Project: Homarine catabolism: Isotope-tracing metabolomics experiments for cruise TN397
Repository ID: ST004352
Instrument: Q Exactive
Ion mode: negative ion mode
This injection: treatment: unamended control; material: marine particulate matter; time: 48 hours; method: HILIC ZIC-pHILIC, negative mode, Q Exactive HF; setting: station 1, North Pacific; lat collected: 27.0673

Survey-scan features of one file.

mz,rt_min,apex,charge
93.0082,22.81,3.4e5,-
123.0189,22.81,1.5e5,-
135.9441,22.81,1.2e5,-
214.0806,22.81,9.2e4,-
191.9751,22.81,8.8e4,-
193.0726,22.81,8.5e4,-
174.0777,22.81,6.2e4,-
176.0458,22.81,5.1e4,-
172.0509,22.81,5.1e4,-
118.0036,22.81,3.9e4,-
73.0157,22.82,2.7e5,-
162.0300,22.82,6.0e4,-
180.0771,22.82,5.4e4,-
108.0443,22.82,5.0e4,-
176.0571,22.82,4.7e4,-
96.0444,22.82,4.7e4,-
153.0297,22.82,4.5e4,-
162.0777,22.82,4.4e4,-
144.9745,22.82,4.4e4,-
61.0017,22.84,1.9e5,-
61.0043,22.90,7.1e4,-
203.0933,22.90,3.9e4,-
61.0088,22.93,1.4e5,-
149.0540,22.93,3.8e4,-
122.0237,22.95,4.2e4,-
61.9959,22.98,4.1e5,-
143.0705,23.00,4.6e4,-
88.0392,23.00,3.9e4,-
61.0087,23.01,1.3e5,-
94.0035,23.03,1.2e5,-
155.0453,23.03,4.8e4,-
85.0395,23.03,4.0e4,-
61.0174,23.06,2.9e5,-
214.0804,23.06,6.6e4,-
208.9495,23.07,7.0e4,-
92.9588,23.07,5.2e4,-
61.0088,23.09,1.4e5,-
61.0270,23.09,8.3e4,-
61.0368,23.09,6.7e4,-
95.0603,23.09,4.1e4,-
94.9919,23.10,2.1e5,-
263.9118,23.10,5.9e4,-
61.0430,23.12,4.2e4,-
250.9221,23.18,3.9e4,-
215.0094,23.21,4.3e4,-
61.0016,23.26,1.5e5,-
172.0621,23.26,3.8e4,-
76.9968,23.29,4.2e4,-
122.0348,23.32,3.1e5,-
190.9742,23.32,2.1e5,-
214.0815,23.32,9.1e4,-
206.9520,23.34,1.9e5,-
61.0047,23.35,7.4e4,-
222.9296,23.35,5.7e4,-
149.9618,23.38,9.7e4,-
127.0391,23.38,4.0e4,-
158.0159,23.41,3.9e4,-
61.1154,23.43,2.0e5,-
133.9841,23.45,2.4e5,-
227.0574,23.45,4.1e4,-
122.0349,23.48,4.2e5,-
116.9274,23.48,2.1e5,-
156.9423,23.49,5.7e4,-
100.9891,23.49,4.6e4,-
149.0541,23.49,4.2e4,-
192.9718,23.51,1.0e5,-
117.9276,23.51,3.8e4,-
61.0019,23.52,1.1e5,-
211.9120,23.52,3.8e4,-
91.0209,23.55,2.6e5,-
135.9817,23.59,4.8e4,-
95.0603,23.62,4.3e4,-
99.0552,23.62,4.2e4,-
143.0452,23.63,4.4e4,-
141.0660,23.63,3.8e4,-
134.9809,23.65,2.6e5,-
214.0802,23.65,8.6e4,-
61.0430,23.65,4.9e4,-
172.0621,23.68,5.1e4,-
152.9827,23.68,4.7e4,-
188.0573,23.69,4.7e4,-
61.0010,23.71,4.2e5,-
190.0728,23.73,5.3e4,-
174.0666,23.73,4.6e4,-
92.0259,23.73,3.9e4,-
213.0734,23.74,7.6e4,-
83.0320,23.74,4.1e4,-
135.0383,23.76,5.3e4,-
158.0351,23.76,4.9e4,-
92.9588,23.76,4.4e4,-
107.0239,23.77,4.5e5,-
121.0396,23.77,2.9e5,-
116.9274,23.77,1.5e5,-
94.9919,23.80,3.0e5,-
61.0269,23.80,7.0e4,-
121.0396,23.88,3.8e5,-
150.0300,23.88,1.9e5,-
149.0540,23.88,5.3e4,-
154.0249,23.88,4.5e4,-
168.0770,23.90,4.9e4,-
92.0494,23.91,1.7e5,-
124.0389,23.91,5.3e4,-
114.0549,23.91,4.4e4,-
138.0299,23.93,2.0e5,-
61.9981,23.93,8.0e4,-
160.0620,23.93,4.2e4,-
93.0001,23.94,7.1e4,-
94.9919,23.96,3.1e5,-
134.9601,23.96,1.3e5,-
61.0359,23.96,9.7e4,-
174.0666,23.97,6.9e4,-
153.0660,23.97,4.9e4,-
96.0444,23.97,4.8e4,-
190.9181,23.97,4.6e4,-
131.9905,23.97,4.3e4,-
128.0091,23.99,4.0e4,-
111.0189,24.00,4.5e5,-
61.0174,24.00,3.3e5,-
147.0667,24.00,9.8e4,-
125.0710,24.00,4.1e4,-
112.9981,24.02,1.6e5,-
184.0620,24.02,4.0e4,-
152.9827,24.02,3.9e4,-
100.9845,24.03,1.3e5,-
134.0713,24.03,8.4e4,-
112.0505,24.03,5.1e4,-
163.0503,24.03,4.6e4,-
135.0667,24.03,4.6e4,-
216.0889,24.03,4.5e4,-
189.0776,24.05,1.5e5,-
120.9712,24.05,5.9e4,-
217.0726,24.05,5.4e4,-
93.0195,24.05,5.4e4,-
190.0616,24.05,5.1e4,-
188.0571,24.05,4.9e4,-
112.9844,24.05,4.2e4,-
110.0369,24.05,4.0e4,-
96.0079,24.06,4.4e5,-
87.0076,24.06,3.2e5,-
187.0619,24.06,1.2e5,-
117.0447,24.06,5.4e4,-
109.0144,24.06,4.8e4,-
142.0249,24.08,3.9e4,-
165.0774,24.10,5.6e4,-
214.0814,24.11,7.2e4,-
248.9658,24.11,4.7e4,-
198.0225,24.11,4.5e4,-
61.0087,24.13,1.6e5,-
207.9528,24.13,6.4e4,-
119.0352,24.13,4.4e4,-
102.9875,24.14,1.3e5,-
61.0165,24.16,4.5e5,-
68.0242,24.16,5.0e4,-
115.0291,24.16,3.8e4,-
158.0157,24.17,5.1e4,-
165.0298,24.17,4.3e4,-
117.0295,24.17,3.9e4,-
94.9631,24.19,9.7e4,-
94.0399,24.19,6.8e4,-
61.0368,24.19,6.5e4,-
96.9762,24.19,4.3e4,-
132.0292,24.19,4.3e4,-
117.0031,24.19,4.2e4,-
221.0677,24.20,4.4e4,-
110.0348,24.23,4.2e5,-
158.0351,24.23,4.8e4,-
76.9968,24.23,4.3e4,-
139.0503,24.25,2.3e5,-
164.9386,24.25,8.2e4,-
76.9688,24.25,5.1e4,-
160.0620,24.25,4.7e4,-
142.0612,24.27,5.9e4,-
130.0136,24.27,5.6e4,-
201.0777,24.28,5.1e4,-
172.0066,24.30,5.0e4,-
106.0160,24.30,4.8e4,-
140.0343,24.30,4.5e4,-
127.0390,24.30,3.8e4,-
61.0270,24.31,1.0e5,-
93.0194,24.31,5.1e4,-
135.9817,24.31,5.1e4,-
149.0460,24.33,2.2e5,-
129.0295,24.33,1.9e5,-
61.9959,24.34,4.5e5,-
152.0456,24.34,3.6e5,-
94.0286,24.34,2.6e5,-
131.0354,24.34,1.9e5,-
193.0726,24.34,1.4e5,-
147.0303,24.34,8.4e4,-
112.0505,24.34,7.0e4,-
154.0249,24.34,6.2e4,-
189.0414,24.34,4.8e4,-
117.0031,24.34,4.2e4,-
173.0825,24.34,4.2e4,-
171.0405,24.34,4.1e4,-
186.0779,24.34,3.8e4,-
101.0232,24.36,3.4e5,-
87.0076,24.36,3.4e5,-
90.0086,24.36,2.4e5,-
175.0618,24.36,2.3e5,-
176.0458,24.36,1.1e5,-
173.0461,24.36,1.0e5,-
162.0301,24.36,7.1e4,-
167.0567,24.36,6.7e4,-
111.9879,24.36,5.4e4,-
138.0379,24.36,4.5e4,-
108.0385,24.36,4.2e4,-
150.0300,24.37,2.2e5,-
121.0508,24.37,2.2e5,-
61.0097,24.37,1.2e5,-
112.0267,24.37,4.4e4,-
157.0610,24.37,3.9e4,-
168.0407,24.39,1.1e5,-
150.9585,24.40,8.8e4,-
128.0343,24.42,1.5e5,-
156.9423,24.42,5.9e4,-
85.0395,24.43,1.3e5,-
125.0710,24.43,6.4e4,-
160.0508,24.45,1.5e5,-
61.9981,24.45,9.4e4,-
93.0334,24.47,3.1e5,-
141.0659,24.47,6.3e4,-
174.9404,24.47,4.5e4,-
93.0446,24.48,5.4e4,-
151.0616,24.50,7.6e4,-
176.0571,24.50,5.6e4,-
68.0242,24.50,4.8e4,-
110.0369,24.50,4.5e4,-
191.0932,24.50,4.3e4,-
119.0240,24.51,3.3e5,-
67.0289,24.51,1.7e5,-
191.0569,24.51,1.2e5,-
96.0273,24.51,4.8e4,-
105.0447,24.53,3.8e5,-
164.0457,24.53,2.9e5,-
76.0028,24.53,2.9e5,-
139.0503,24.53,2.8e5,-
166.0614,24.53,2.5e5,-
100.0029,24.53,2.4e5,-
118.0399,24.53,2.3e5,-
110.0236,24.53,2.2e5,-
102.0185,24.53,1.6e5,-
69.0163,24.53,1.1e5,-
167.0454,24.53,8.4e4,-
188.0573,24.53,6.1e4,-
153.0661,24.53,5.5e4,-
190.0729,24.53,5.3e4,-
165.0298,24.53,5.0e4,-
139.0614,24.53,4.2e4,-
138.0299,24.54,2.7e5,-
146.0351,24.54,1.9e5,-
162.0665,24.54,1.7e5,-
89.0133,24.54,1.2e5,-
83.9929,24.54,9.8e4,-
108.0556,24.54,9.0e4,-
190.0616,24.54,6.3e4,-
209.0675,24.54,6.0e4,-
121.0033,24.54,5.8e4,-
128.0455,24.54,5.7e4,-
108.0443,24.54,5.5e4,-
142.0612,24.54,4.8e4,-
172.0510,24.54,3.8e4,-
213.0734,24.56,6.5e4,-
100.9981,24.56,5.1e4,-
248.9659,24.56,4.9e4,-
153.0409,24.56,4.0e4,-
142.0400,24.56,3.9e4,-
61.0010,24.57,3.8e5,-
166.0251,24.57,4.7e4,-
135.0666,24.57,4.2e4,-
226.8863,24.57,3.9e4,-
115.0026,24.59,3.8e4,-
112.9981,24.60,1.7e5,-
61.0087,24.60,1.5e5,-
96.9762,24.60,3.9e4,-
90.0185,24.62,5.4e4,-
207.0883,24.62,4.0e4,-
88.0029,24.64,2.2e5,-
82.9598,24.64,7.4e4,-
89.0232,24.65,1.8e5,-
149.0347,24.65,1.1e5,-
122.0237,24.65,8.9e4,-
120.9712,24.65,4.5e4,-
124.0029,24.65,4.1e4,-
147.0555,24.65,3.8e4,-
126.0298,24.67,1.9e5,-
141.0296,24.67,1.8e5,-
110.0429,24.67,1.8e5,-
97.0032,24.67,1.7e5,-
79.0289,24.67,9.2e4,-
172.0621,24.67,5.4e4,-
100.0028,24.70,2.6e5,-
135.0302,24.70,1.4e5,-
61.0268,24.70,7.6e4,-
146.0714,24.70,6.1e4,-
131.9905,24.70,5.1e4,-
112.9844,24.70,4.4e4,-
169.0611,24.70,4.3e4,-
110.0369,24.70,3.8e4,-
138.0663,24.71,1.5e5,-
61.0087,24.71,1.1e5,-
158.0351,24.71,5.9e4,-
125.0710,24.71,4.4e4,-
186.0779,24.71,4.0e4,-
179.0568,24.73,1.6e5,-
180.0408,24.73,8.4e4,-
133.0591,24.73,4.8e4,-
114.0549,24.73,4.8e4,-
92.9738,24.73,4.1e4,-
110.0237,24.74,2.1e5,-
98.0348,24.74,2.0e5,-
87.0269,24.74,5.5e4,-
128.0091,24.74,4.8e4,-
109.0144,24.74,4.8e4,-
115.0291,24.74,4.2e4,-
112.0393,24.76,1.6e5,-
102.0185,24.76,1.6e5,-
92.0323,24.76,8.0e4,-
61.0049,24.76,7.3e4,-
192.0774,24.76,4.4e4,-
150.0664,24.77,2.6e5,-
90.0086,24.77,2.1e5,-
133.0397,24.77,1.7e5,-
177.0775,24.77,1.0e5,-
213.0734,24.77,6.3e4,-
203.0569,24.77,5.8e4,-
95.0603,24.77,5.0e4,-
164.0822,24.77,4.6e4,-
124.0506,24.79,3.7e5,-
84.0079,24.79,3.0e5,-
120.0192,24.79,2.1e5,-
151.0504,24.79,1.4e5,-
139.0139,24.79,9.3e4,-
123.0301,24.79,7.7e4,-
174.0666,24.79,5.6e4,-
147.0191,24.79,4.2e4,-
131.0452,24.79,4.1e4,-
94.9919,24.80,2.8e5,-
115.0138,24.80,1.4e5,-
94.0399,24.80,7.9e4,-
136.0142,24.80,7.8e4,-
156.0406,24.80,7.6e4,-
68.0242,24.80,6.5e4,-
83.0320,24.80,5.1e4,-
186.0779,24.80,3.9e4,-
157.0246,24.80,3.8e4,-
93.0334,24.82,2.9e5,-
61.0273,24.82,7.8e4,-
130.0400,24.84,2.2e5,-
137.0458,24.84,1.4e5,-
132.0193,24.84,9.5e4,-
61.9981,24.84,9.2e4,-
149.0541,24.84,7.5e4,-
108.0273,24.84,6.9e4,-
135.0383,24.84,5.1e4,-
119.0352,24.84,5.1e4,-
206.0679,24.84,4.8e4,-
93.0276,24.85,5.6e4,-
144.0292,24.85,5.1e4,-
192.0409,24.85,3.9e4,-
94.9919,24.87,2.8e5,-
129.0296,24.87,1.8e5,-
97.0032,24.87,1.5e5,-
102.0549,24.87,9.0e4,-
61.0366,24.87,6.7e4,-
80.0242,24.87,5.8e4,-
181.0724,24.87,5.6e4,-
163.0506,24.87,5.1e4,-
168.0771,24.87,5.0e4,-
111.0440,24.87,3.9e4,-
89.9797,24.88,1.2e5,-
143.0452,24.88,1.1e5,-
112.0141,24.88,9.5e4,-
61.0043,24.88,8.1e4,-
99.9879,24.88,4.0e4,-
81.0446,24.90,4.3e5,-
93.0082,24.90,3.9e5,-
123.0189,24.90,3.0e5,-
84.0191,24.90,2.8e5,-
127.0502,24.90,2.5e5,-
155.0453,24.90,1.5e5,-
104.0242,24.90,9.7e4,-
77.0133,24.90,4.7e4,-
222.9297,24.90,4.2e4,-
114.0186,24.91,4.1e5,-
140.0456,24.91,3.5e5,-
85.0031,24.91,3.3e5,-
111.0553,24.91,3.2e5,-
94.0287,24.91,2.8e5,-
161.0461,24.91,1.9e5,-
154.0613,24.91,1.6e5,-
61.0088,24.91,1.4e5,-
112.0029,24.91,1.4e5,-
135.0190,24.91,1.3e5,-
127.0139,24.91,1.2e5,-
182.0565,24.91,1.1e5,-
135.0553,24.91,1.1e5,-
205.0726,24.91,8.8e4,-
170.0564,24.91,8.0e4,-
180.0771,24.91,7.7e4,-
194.0565,24.91,7.0e4,-
202.0729,24.91,6.8e4,-
232.0838,24.91,4.7e4,-
135.0666,24.91,4.5e4,-
165.0298,24.91,4.1e4,-
61.0012,24.93,3.6e5,-
94.0035,24.93,1.7e5,-
178.0615,24.93,1.5e5,-
115.0502,24.93,9.9e4,-
90.0185,24.93,5.0e4,-
208.9495,24.93,3.9e4,-
